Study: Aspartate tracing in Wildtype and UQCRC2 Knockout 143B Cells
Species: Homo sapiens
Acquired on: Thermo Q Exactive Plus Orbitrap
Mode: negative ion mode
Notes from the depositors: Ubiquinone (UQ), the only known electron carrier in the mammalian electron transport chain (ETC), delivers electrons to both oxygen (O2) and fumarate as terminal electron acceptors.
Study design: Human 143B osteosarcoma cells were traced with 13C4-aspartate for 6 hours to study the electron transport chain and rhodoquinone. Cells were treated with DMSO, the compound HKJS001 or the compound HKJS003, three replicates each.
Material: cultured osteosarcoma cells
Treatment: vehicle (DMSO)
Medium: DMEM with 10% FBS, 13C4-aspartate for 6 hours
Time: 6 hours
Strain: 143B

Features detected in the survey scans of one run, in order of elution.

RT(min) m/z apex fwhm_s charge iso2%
0.13 198.113 2.5e4 6 - -
0.16 157.115 8.9e4 13 - -
0.18 186.084 2.7e4 35 - -
0.18 81.044 2.4e4 9 - -
0.25 152.107 3.1e4 16 - -
0.25 126.091 3.0e4 25 - -
0.25 207.138 2.7e4 26 - -
0.25 120.044 2.4e4 19 - -
0.25 96.959 2.3e4 20 - -
0.28 125.899 3.4e4 16 - -
0.28 130.991 2.8e4 17 - -
0.28 215.165 2.4e4 15 - -
0.30 157.116 9.6e4 16 - -
0.30 157.131 3.1e4 18 - -
0.30 159.029 2.4e4 6 - -
0.33 109.064 2.4e4 9 - -
0.40 96.976 3.9e4 55 - -
0.40 164.107 2.5e4 22 - -
0.42 125.899 4.1e4 6 - -
0.42 195.102 3.0e4 13 - -
0.42 113.034 2.4e4 10 - -
0.45 73.028 1.9e5 167 - -
0.45 157.115 9.4e4 10 - -
0.45 169.049 2.3e4 28 - -
0.47 165.091 3.5e4 12 - -
0.47 187.107 2.9e4 36 - -
0.47 109.064 2.4e4 9 - -
0.50 85.998 6.8e4 50 - -
0.50 105.988 4.3e4 48 - -
0.50 198.953 2.9e4 13 - -
0.50 120.044 2.6e4 18 - -
0.52 157.186 2.6e4 34 - -
0.55 121.039 2.1e5 13 - -
0.55 137.939 1.1e5 76 - -
0.55 133.051 4.2e4 6 - -
0.55 82.040 3.6e4 7 - -
0.55 121.051 3.6e4 7 - -
0.55 139.112 2.8e4 26 - -
0.57 144.110 1.7e5 13 - -
0.57 109.941 3.4e4 39 - -
